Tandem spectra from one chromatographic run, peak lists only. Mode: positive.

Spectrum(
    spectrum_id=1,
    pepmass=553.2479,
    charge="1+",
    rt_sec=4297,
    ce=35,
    mz_values=np.array([405.253, 423.293, 477.383]),
    intensity_values=np.array([100, 5, 7])
)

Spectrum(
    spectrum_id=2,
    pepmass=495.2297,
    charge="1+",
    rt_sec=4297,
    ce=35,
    mz_values=np.array([219.180, 243.193, 253.192, 275.279, 365.084, 477.363]),
    intensity_values=np.array([23, 12, 10, 9, 100, 15])
)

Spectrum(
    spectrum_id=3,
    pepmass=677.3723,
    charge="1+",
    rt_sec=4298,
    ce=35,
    mz_values=np.array([246.813, 265.255, 363.316, 386.376, 395.327, 397.364, 447.503, 449.306, 467.373, 504.473, 509.546, 533.194, 535.659, 547.204, 549.150, 553.879, 557.256, 564.519, 587.361, 594.646, 612.775, 614.398, 615.590, 618.295, 619.121, 629.590, 631.820, 633.555, 640.910, 641.779, 648.686, 649.376, 653.160, 658.693, 659.495, 661.189]),
    intensity_values=np.array([18, 23, 16, 32, 30, 17, 38, 22, 88, 14, 32, 26, 24, 15, 18, 34, 15, 29, 51, 24, 34, 18, 34, 18, 26, 54, 17, 32, 28, 24, 30, 18, 28, 42, 100, 34])
)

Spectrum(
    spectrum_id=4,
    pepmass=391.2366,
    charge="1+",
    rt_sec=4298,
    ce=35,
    mz_values=np.array([115.034, 130.944, 143.041, 160.124, 161.000, 185.101, 261.248, 373.382]),
    intensity_values=np.array([6, 27, 16, 8, 100, 31, 13, 23])
)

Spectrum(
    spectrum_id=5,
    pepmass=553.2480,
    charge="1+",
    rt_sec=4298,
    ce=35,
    mz_values=np.array([405.277, 423.177, 477.389]),
    intensity_values=np.array([100, 7, 8])
)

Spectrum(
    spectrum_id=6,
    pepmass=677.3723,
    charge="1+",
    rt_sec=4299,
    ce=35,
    mz_values=np.array([255.291, 331.201, 405.147, 407.490, 414.118, 428.335, 429.195, 433.416, 479.299, 495.305, 514.994, 520.584, 525.882, 555.753, 557.356, 559.490, 577.621, 580.587, 585.215, 590.332, 603.076, 603.929, 613.044, 629.535, 631.849, 633.711, 641.421, 644.932, 649.761, 654.123, 658.773, 659.590, 661.408, 662.224, 667.857, 670.156]),
    intensity_values=np.array([14, 5, 8, 5, 7, 6, 7, 14, 5, 5, 19, 20, 22, 10, 8, 6, 8, 6, 10, 5, 5, 10, 6, 16, 11, 13, 22, 9, 7, 12, 44, 100, 24, 8, 25, 10])
)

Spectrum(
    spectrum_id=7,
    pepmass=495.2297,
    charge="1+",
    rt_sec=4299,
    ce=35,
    mz_values=np.array([219.163, 243.134, 253.261, 275.268, 365.115, 477.273]),
    intensity_values=np.array([28, 11, 8, 9, 100, 15])
)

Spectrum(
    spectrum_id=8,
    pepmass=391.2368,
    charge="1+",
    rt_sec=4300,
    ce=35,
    mz_values=np.array([114.978, 131.040, 143.008, 160.112, 161.008, 185.016, 261.227, 373.174]),
    intensity_values=np.array([5, 27, 18, 7, 100, 30, 13, 28])
)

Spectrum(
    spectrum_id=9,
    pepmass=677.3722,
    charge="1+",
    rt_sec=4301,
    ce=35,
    mz_values=np.array([247.284, 277.284, 330.126, 341.212, 349.248, 401.466, 433.466, 495.554, 500.538, 515.965, 522.089, 530.624, 533.450, 541.595, 543.460, 546.278, 547.382, 548.368, 555.355, 563.734, 578.442, 595.771, 613.596, 631.256, 633.300, 637.797, 639.373, 644.773, 646.503, 649.773, 655.438, 658.472, 659.435, 660.100, 662.313, 666.192]),
    intensity_values=np.array([28, 26, 28, 17, 43, 34, 52, 21, 24, 22, 20, 30, 21, 23, 34, 47, 41, 21, 24, 25, 23, 23, 27, 23, 48, 20, 31, 33, 77, 41, 25, 77, 100, 19, 18, 49])
)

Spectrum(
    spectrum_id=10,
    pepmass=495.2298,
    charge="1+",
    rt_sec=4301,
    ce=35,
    mz_values=np.array([173.128, 219.173, 243.199, 253.080, 275.194, 365.131, 477.424]),
    intensity_values=np.array([4, 22, 13, 12, 10, 100, 15])
)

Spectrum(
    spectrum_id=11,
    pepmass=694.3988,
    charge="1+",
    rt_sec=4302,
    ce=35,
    mz_values=np.array([297.027, 353.343, 367.332, 369.369, 451.814, 463.368, 482.079, 491.117, 514.886, 517.721, 523.973, 541.704, 545.387, 546.457, 547.562, 561.596, 562.356, 563.064, 564.014, 572.606, 579.430, 596.958, 601.598, 633.534, 635.460, 642.719, 647.324, 649.792, 650.716, 657.327, 658.962, 659.741, 666.004, 675.545, 676.465, 679.813]),
    intensity_values=np.array([12, 13, 12, 17, 20, 17, 14, 13, 13, 20, 21, 39, 17, 12, 12, 14, 24, 14, 13, 27, 27, 13, 15, 27, 36, 16, 24, 24, 14, 19, 25, 12, 18, 100, 29, 13])
)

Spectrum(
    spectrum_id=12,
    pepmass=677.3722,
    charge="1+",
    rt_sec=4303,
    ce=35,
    mz_values=np.array([226.078, 232.067, 334.321, 353.199, 417.227, 429.413, 434.434, 442.217, 451.842, 474.373, 475.387, 477.487, 497.949, 513.681, 514.553, 524.958, 527.691, 554.619, 571.412, 577.725, 586.477, 587.500, 595.982, 630.198, 630.880, 633.578, 641.377, 643.481, 649.625, 653.089, 658.045, 659.330, 661.043, 661.721, 663.534, 668.064]),
    intensity_values=np.array([37, 22, 26, 16, 24, 20, 20, 31, 14, 41, 19, 29, 46, 30, 23, 25, 16, 18, 22, 32, 53, 23, 36, 55, 14, 48, 47, 21, 51, 57, 34, 100, 35, 17, 17, 20])
)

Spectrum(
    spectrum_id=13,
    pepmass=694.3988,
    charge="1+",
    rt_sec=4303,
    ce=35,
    mz_values=np.array([311.244, 341.343, 374.355, 378.302, 382.150, 400.090, 408.395, 489.837, 499.245, 522.630, 525.270, 538.621, 541.399, 542.545, 545.401, 546.474, 547.647, 562.411, 563.373, 564.174, 581.047, 582.014, 592.469, 616.448, 628.862, 630.344, 631.580, 633.542, 644.022, 648.838, 649.749, 650.730, 658.764, 661.661, 675.507, 676.480]),
    intensity_values=np.array([23, 18, 19, 23, 25, 44, 20, 26, 47, 25, 23, 23, 53, 39, 25, 47, 31, 32, 22, 22, 25, 28, 20, 36, 18, 25, 20, 27, 33, 22, 27, 47, 24, 34, 100, 69])
)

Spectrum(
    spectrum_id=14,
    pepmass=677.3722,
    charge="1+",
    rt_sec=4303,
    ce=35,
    mz_values=np.array([328.196, 365.366, 399.329, 417.460, 449.860, 455.451, 516.561, 530.414, 547.636, 549.592, 557.706, 569.774, 570.882, 572.246, 580.512, 590.447, 593.573, 595.931, 597.611, 606.161, 611.386, 617.596, 618.538, 632.814, 633.625, 634.301, 639.714, 641.569, 646.287, 650.683, 657.751, 659.834, 660.625, 661.978, 664.018, 669.316]),
    intensity_values=np.array([10, 10, 17, 12, 9, 15, 41, 8, 41, 23, 17, 13, 10, 9, 14, 10, 9, 47, 12, 12, 12, 9, 10, 27, 25, 8, 26, 17, 28, 30, 19, 81, 100, 12, 21, 10])
)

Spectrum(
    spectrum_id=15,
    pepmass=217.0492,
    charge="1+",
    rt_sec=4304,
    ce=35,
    mz_values=np.array([173.028, 189.081, 202.023]),
    intensity_values=np.array([14, 5, 100])
)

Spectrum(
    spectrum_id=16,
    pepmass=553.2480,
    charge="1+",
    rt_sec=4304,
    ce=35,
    mz_values=np.array([405.334, 423.226, 477.347]),
    intensity_values=np.array([100, 5, 8])
)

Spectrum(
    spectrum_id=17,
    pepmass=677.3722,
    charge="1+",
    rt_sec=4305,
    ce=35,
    mz_values=np.array([271.054, 342.778, 346.420, 369.328, 434.524, 450.508, 463.474, 464.219, 478.791, 481.766, 487.460, 499.256, 501.532, 515.205, 534.384, 536.861, 545.257, 549.639, 577.812, 583.034, 593.687, 612.386, 615.746, 616.535, 617.948, 623.472, 629.295, 633.176, 634.768, 638.302, 639.145, 641.495, 658.399, 659.605, 660.647, 667.900]),
    intensity_values=np.array([18, 11, 27, 11, 13, 27, 12, 12, 37, 26, 15, 11, 15, 15, 16, 15, 18, 19, 11, 42, 11, 13, 37, 38, 31, 15, 13, 11, 26, 13, 95, 20, 33, 100, 17, 21])
)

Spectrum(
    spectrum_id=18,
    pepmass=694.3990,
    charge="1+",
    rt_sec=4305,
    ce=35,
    mz_values=np.array([259.291, 309.296, 316.177, 345.039, 387.679, 432.825, 469.081, 491.180, 499.474, 500.362, 517.629, 528.253, 534.466, 535.830, 541.442, 542.465, 546.675, 562.422, 564.504, 575.790, 579.607, 589.320, 590.239, 604.108, 633.755, 634.582, 647.242, 649.721, 657.824, 659.661, 663.607, 664.542, 666.392, 675.169, 675.870, 676.689]),
    intensity_values=np.array([10, 8, 11, 11, 14, 12, 18, 11, 8, 13, 17, 11, 10, 10, 28, 31, 13, 25, 23, 8, 13, 9, 10, 15, 30, 19, 11, 17, 13, 12, 9, 10, 39, 29, 100, 48])
)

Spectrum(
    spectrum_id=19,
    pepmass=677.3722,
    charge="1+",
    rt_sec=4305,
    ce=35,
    mz_values=np.array([324.728, 332.253, 335.028, 381.354, 392.957, 403.424, 460.226, 471.275, 486.984, 495.112, 498.303, 508.440, 516.409, 519.679, 527.446, 556.510, 559.740, 562.298, 563.573, 572.055, 596.605, 615.459, 616.173, 628.752, 631.289, 632.544, 633.726, 634.571, 635.791, 637.000, 646.224, 650.357, 659.547, 660.613, 661.724, 671.331]),
    intensity_values=np.array([12, 18, 10, 20, 10, 20, 22, 21, 16, 16, 22, 10, 52, 12, 14, 30, 11, 49, 15, 25, 20, 36, 27, 10, 14, 33, 41, 16, 20, 21, 37, 19, 80, 100, 12, 13])
)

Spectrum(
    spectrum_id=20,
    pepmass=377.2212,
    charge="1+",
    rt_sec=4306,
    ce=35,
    mz_values=np.array([119.039, 128.905, 135.066, 145.997, 146.960]),
    intensity_values=np.array([6, 4, 5, 9, 100])
)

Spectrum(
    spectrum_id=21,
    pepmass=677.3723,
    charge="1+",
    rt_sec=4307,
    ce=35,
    mz_values=np.array([267.305, 307.302, 316.195, 331.240, 335.138, 357.409, 378.304, 389.378, 398.444, 418.957, 434.493, 448.321, 457.716, 459.400, 475.323, 489.215, 499.242, 507.381, 515.396, 517.426, 519.655, 520.581, 563.624, 576.598, 609.179, 614.680, 616.964, 617.640, 622.683, 630.598, 631.647, 641.374, 645.115, 658.548, 659.598, 660.910]),
    intensity_values=np.array([7, 6, 11, 6, 5, 7, 7, 6, 7, 7, 11, 5, 9, 6, 7, 6, 11, 6, 6, 7, 5, 6, 6, 11, 5, 7, 5, 7, 6, 16, 13, 9, 6, 26, 100, 8])
)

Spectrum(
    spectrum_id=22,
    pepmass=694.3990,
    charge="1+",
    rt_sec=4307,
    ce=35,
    mz_values=np.array([239.229, 315.233, 353.295, 359.702, 378.440, 388.234, 416.318, 429.865, 431.341, 442.542, 481.307, 482.241, 487.566, 517.664, 524.695, 527.404, 541.164, 545.651, 546.531, 552.666, 555.191, 563.309, 564.833, 579.374, 630.438, 632.734, 633.721, 634.981, 650.648, 657.561, 661.718, 665.358, 672.726, 675.593, 676.593, 677.219]),
    intensity_values=np.array([15, 16, 23, 31, 24, 17, 18, 19, 14, 20, 14, 17, 13, 13, 29, 19, 34, 26, 46, 26, 15, 30, 26, 20, 25, 21, 17, 17, 22, 20, 14, 13, 27, 100, 60, 20])
)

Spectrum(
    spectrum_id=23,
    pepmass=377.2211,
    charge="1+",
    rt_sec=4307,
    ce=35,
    mz_values=np.array([119.046, 146.123, 147.008, 359.330]),
    intensity_values=np.array([6, 11, 100, 5])
)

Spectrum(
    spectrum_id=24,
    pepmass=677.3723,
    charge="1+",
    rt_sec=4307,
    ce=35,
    mz_values=np.array([305.266, 334.259, 346.656, 378.173, 383.101, 415.385, 417.084, 425.118, 438.536, 452.094, 497.316, 528.519, 533.590, 542.285, 546.559, 553.413, 557.622, 562.745, 575.437, 581.540, 596.485, 598.076, 613.044, 614.482, 617.517, 618.635, 619.766, 633.531, 634.569, 636.432, 650.490, 651.488, 659.624, 660.608, 661.905, 669.115]),
    intensity_values=np.array([9, 26, 14, 22, 7, 15, 19, 7, 16, 10, 31, 8, 10, 20, 8, 17, 10, 27, 30, 12, 32, 34, 15, 11, 18, 22, 19, 13, 20, 7, 26, 21, 60, 100, 39, 11])
)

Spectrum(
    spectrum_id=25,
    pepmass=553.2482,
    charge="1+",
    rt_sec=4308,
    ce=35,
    mz_values=np.array([405.284, 423.206, 477.277]),
    intensity_values=np.array([100, 6, 8])
)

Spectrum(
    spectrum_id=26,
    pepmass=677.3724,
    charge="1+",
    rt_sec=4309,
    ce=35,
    mz_values=np.array([273.213, 359.285, 379.373, 380.402, 388.288, 389.465, 429.679, 431.310, 434.478, 474.332, 493.194, 495.226, 509.764, 515.703, 535.487, 538.612, 547.190, 580.781, 582.006, 595.687, 596.795, 601.583, 603.506, 614.538, 618.407, 631.257, 633.357, 634.715, 641.306, 645.380, 647.076, 658.612, 659.281, 662.073, 664.731, 668.697]),
    intensity_values=np.array([12, 21, 24, 13, 12, 12, 24, 14, 13, 15, 27, 20, 15, 21, 15, 26, 14, 12, 20, 13, 23, 13, 15, 17, 19, 12, 14, 30, 21, 13, 18, 57, 82, 13, 28, 100])
)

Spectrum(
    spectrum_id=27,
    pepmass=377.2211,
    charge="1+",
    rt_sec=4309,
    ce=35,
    mz_values=np.array([118.985, 129.062, 135.086, 146.130, 146.977, 359.389]),
    intensity_values=np.array([6, 4, 5, 11, 100, 4])
)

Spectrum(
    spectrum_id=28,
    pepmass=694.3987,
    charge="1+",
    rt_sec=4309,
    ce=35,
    mz_values=np.array([265.099, 301.273, 345.299, 349.381, 353.329, 357.128, 369.357, 377.408, 378.347, 491.275, 492.549, 493.560, 497.414, 527.717, 541.340, 561.563, 562.295, 572.163, 579.571, 582.590, 589.282, 597.901, 621.959, 635.186, 648.070, 648.967, 649.811, 650.957, 654.463, 657.826, 661.932, 662.802, 666.542, 675.678, 676.444, 684.771]),
    intensity_values=np.array([16, 15, 16, 10, 10, 8, 9, 85, 12, 10, 10, 19, 16, 10, 15, 9, 9, 8, 22, 16, 22, 10, 15, 13, 13, 15, 14, 9, 8, 13, 10, 9, 15, 100, 54, 13])
)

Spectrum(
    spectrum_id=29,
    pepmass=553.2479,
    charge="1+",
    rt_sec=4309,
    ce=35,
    mz_values=np.array([405.260, 423.341, 477.340]),
    intensity_values=np.array([100, 5, 7])
)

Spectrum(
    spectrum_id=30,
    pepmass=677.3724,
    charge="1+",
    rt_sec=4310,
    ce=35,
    mz_values=np.array([258.894, 273.269, 286.117, 335.300, 355.198, 356.984, 368.241, 384.244, 405.721, 420.844, 435.280, 493.143, 502.681, 503.291, 513.998, 515.299, 520.420, 530.404, 533.722, 543.968, 555.383, 559.143, 560.927, 573.186, 606.954, 612.772, 614.233, 617.510, 618.553, 619.503, 620.418, 632.561, 642.515, 659.540, 660.340, 661.028]),
    intensity_values=np.array([11, 13, 18, 24, 13, 16, 34, 16, 33, 40, 21, 12, 12, 17, 18, 64, 21, 20, 24, 12, 17, 15, 47, 30, 20, 13, 16, 35, 26, 22, 16, 23, 18, 78, 100, 11])
)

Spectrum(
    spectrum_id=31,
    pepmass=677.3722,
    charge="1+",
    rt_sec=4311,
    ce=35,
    mz_values=np.array([291.307, 358.138, 399.155, 415.396, 421.381, 435.259, 443.791, 469.570, 477.511, 481.476, 483.380, 488.814, 503.313, 506.534, 515.405, 527.629, 538.949, 541.565, 546.294, 548.751, 549.647, 571.316, 584.931, 588.315, 589.499, 596.575, 603.992, 612.870, 627.446, 633.415, 645.555, 654.168, 658.621, 659.357, 660.108, 665.322]),
    intensity_values=np.array([12, 11, 23, 13, 15, 30, 28, 19, 13, 12, 12, 15, 11, 12, 47, 14, 27, 24, 19, 37, 13, 14, 52, 32, 14, 33, 29, 16, 11, 24, 22, 12, 100, 50, 46, 38])
)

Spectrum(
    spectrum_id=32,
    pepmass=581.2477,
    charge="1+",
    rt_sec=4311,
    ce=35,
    mz_values=np.array([257.207, 281.169, 299.100, 301.158, 323.188, 341.217, 349.205, 357.248, 365.039, 367.176, 369.114, 371.266, 375.157, 383.275, 385.359, 387.157, 388.366, 393.311, 395.189, 405.323, 406.367, 411.238, 413.233, 415.324, 429.236, 433.273, 451.226, 455.097, 475.474, 517.353, 520.862, 521.495, 535.417, 545.391, 562.830, 563.487]),
    intensity_values=np.array([6, 13, 6, 26, 6, 7, 8, 9, 11, 10, 25, 6, 7, 5, 6, 33, 6, 8, 11, 9, 15, 18, 19, 7, 15, 88, 38, 5, 5, 12, 6, 15, 16, 13, 22, 100])
)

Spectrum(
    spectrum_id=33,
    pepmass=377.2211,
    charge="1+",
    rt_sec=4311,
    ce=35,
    mz_values=np.array([119.021, 135.093, 146.982, 359.335]),
    intensity_values=np.array([6, 5, 100, 5])
)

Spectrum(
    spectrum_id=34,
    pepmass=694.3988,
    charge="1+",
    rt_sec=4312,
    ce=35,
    mz_values=np.array([243.208, 260.297, 269.254, 277.053, 283.095, 299.368, 320.730, 345.396, 347.301, 359.438, 363.352, 377.352, 378.447, 380.242, 397.372, 477.954, 499.320, 503.654, 516.241, 535.767, 541.602, 542.416, 563.595, 613.348, 633.045, 634.093, 639.252, 643.912, 647.748, 648.706, 649.575, 658.693, 659.470, 675.574, 676.666, 680.580]),
    intensity_values=np.array([10, 11, 9, 9, 10, 8, 17, 56, 8, 30, 21, 100, 27, 13, 9, 9, 10, 16, 14, 8, 27, 9, 15, 9, 14, 16, 8, 19, 9, 10, 14, 13, 11, 33, 58, 9])
)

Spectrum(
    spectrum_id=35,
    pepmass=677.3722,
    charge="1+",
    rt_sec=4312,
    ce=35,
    mz_values=np.array([255.022, 301.242, 332.193, 354.660, 385.299, 405.033, 409.290, 415.448, 417.464, 425.468, 432.444, 434.471, 435.255, 446.218, 447.469, 449.373, 497.245, 502.427, 515.473, 535.338, 561.221, 583.603, 589.688, 597.067, 599.504, 603.312, 605.711, 610.550, 619.447, 636.040, 644.993, 646.064, 653.056, 658.842, 659.484, 667.977]),
    intensity_values=np.array([11, 11, 11, 16, 16, 12, 10, 12, 12, 11, 9, 11, 17, 16, 38, 12, 13, 19, 17, 14, 18, 21, 18, 10, 14, 9, 22, 10, 13, 14, 10, 14, 14, 100, 92, 25])
)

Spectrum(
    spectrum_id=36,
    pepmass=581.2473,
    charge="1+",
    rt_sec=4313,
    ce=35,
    mz_values=np.array([235.170, 281.156, 299.172, 301.216, 323.254, 341.251, 349.187, 357.072, 365.281, 367.188, 369.271, 371.329, 375.214, 383.186, 385.265, 387.275, 393.123, 395.215, 405.326, 406.424, 411.208, 413.109, 415.354, 429.276, 433.278, 451.306, 517.417, 521.372, 535.449, 545.378, 563.293]),
    intensity_values=np.array([6, 16, 4, 21, 5, 7, 6, 8, 8, 11, 17, 4, 5, 5, 4, 35, 8, 9, 7, 11, 21, 17, 6, 17, 80, 21, 8, 24, 17, 9, 100])
)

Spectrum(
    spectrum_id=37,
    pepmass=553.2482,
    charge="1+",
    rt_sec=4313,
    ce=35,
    mz_values=np.array([405.253, 423.270, 477.294]),
    intensity_values=np.array([100, 6, 7])
)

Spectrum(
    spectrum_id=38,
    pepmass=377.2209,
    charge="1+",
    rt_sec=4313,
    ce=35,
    mz_values=np.array([118.999, 135.042, 146.018, 146.973, 359.374]),
    intensity_values=np.array([7, 5, 8, 100, 7])
)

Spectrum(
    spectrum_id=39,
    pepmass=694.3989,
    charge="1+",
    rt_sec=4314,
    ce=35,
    mz_values=np.array([247.030, 292.151, 327.365, 345.405, 353.319, 358.382, 359.342, 363.338, 377.446, 378.455, 395.221, 426.391, 476.753, 497.386, 508.676, 526.744, 541.323, 542.897, 545.667, 547.086, 555.354, 561.652, 563.480, 592.315, 611.043, 633.679, 635.400, 643.406, 647.900, 657.638, 659.208, 662.815, 665.462, 672.464, 675.618, 676.623]),
    intensity_values=np.array([5, 6, 7, 17, 10, 6, 17, 6, 100, 23, 5, 9, 6, 6, 12, 6, 7, 14, 7, 7, 8, 7, 8, 6, 5, 6, 8, 6, 8, 8, 32, 11, 5, 5, 26, 25])
)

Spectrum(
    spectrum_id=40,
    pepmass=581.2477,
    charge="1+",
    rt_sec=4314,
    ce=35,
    mz_values=np.array([257.258, 281.175, 283.199, 299.059, 301.161, 323.227, 341.279, 349.218, 357.147, 365.258, 367.250, 369.146, 383.277, 385.260, 387.246, 388.230, 393.159, 395.142, 405.243, 406.357, 411.236, 413.207, 415.349, 429.207, 433.280, 437.149, 451.415, 493.356, 517.389, 521.369, 535.365, 545.309, 563.284]),
    intensity_values=np.array([5, 18, 5, 5, 19, 4, 6, 8, 9, 7, 10, 18, 5, 5, 33, 6, 11, 9, 7, 14, 20, 17, 10, 16, 79, 5, 29, 5, 8, 20, 20, 17, 100])
)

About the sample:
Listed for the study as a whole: Petroselinum crispum, blank sample
Acquired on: LTQ-FT (Thermo Fisher Scientific)
This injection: cultivar: Paramount; organism: Petroselinum crispum; tissue: root; treatment: cultivation shelf grown, 15N labeled
Data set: LC-MS analysis of parsley
